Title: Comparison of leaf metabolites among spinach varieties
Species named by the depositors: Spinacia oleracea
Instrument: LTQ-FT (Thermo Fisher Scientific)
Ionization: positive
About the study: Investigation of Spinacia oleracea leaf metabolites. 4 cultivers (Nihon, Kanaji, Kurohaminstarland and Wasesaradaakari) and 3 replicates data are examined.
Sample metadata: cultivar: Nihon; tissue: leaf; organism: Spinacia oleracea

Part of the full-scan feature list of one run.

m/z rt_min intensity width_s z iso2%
541.280 11.33 1.7e4 51 - -
224.185 11.33 1.1e4 35 - -
1118.720 11.36 2.2e4 100 1 -
249.206 11.36 1.4e4 19 - -
198.185 11.36 1.2e4 53 - -
279.159 11.36 5.1e3 14 - -
818.411 11.41 6.7e3 14 - -
188.019 11.41 6.5e3 25 - -
553.595 11.41 5.7e3 22 - -
266.232 11.44 3.5e4 26 - -
470.356 11.47 8.3e3 30 - -
540.611 11.53 2.8e4 52 3 -
607.264 11.53 7.8e3 21 - -
811.884 11.53 3.5e3 23 - -
380.032 11.56 4.0e4 69 1 -
612.207 11.56 2.1e4 23 - -
236.184 11.56 2.1e4 40 - -
753.065 11.56 9.1e3 28 - -
266.234 11.56 4.2e3 16 - -
294.264 11.60 7.9e3 14 - -
469.353 11.64 2.0e4 25 - -
380.300 11.64 1.1e4 12 - -
610.210 11.67 1.4e4 28 - -
726.358 11.67 9.4e3 17 - -
1140.650 11.67 8.1e3 10 - -
380.023 11.67 5.7e3 51 - -
609.265 11.73 1.4e4 96 - -
380.300 11.76 2.0e4 9 - -
132.102 11.79 3.7e4 10 - -
609.258 11.86 1.4e4 91 - -
380.300 11.89 3.4e4 11 - -
199.191 11.89 1.7e4 25 - -
1495.711 11.92 2.0e4 22 - -
1232.788 11.95 1.1e4 17 - -
377.041 11.98 3.1e4 13 - -
379.038 11.98 2.6e4 42 - -
378.026 11.98 1.6e4 109 - -
609.290 11.98 1.5e4 11 - -
223.421 11.98 1.0e4 21 - -
223.105 12.04 1.4e4 8 - -
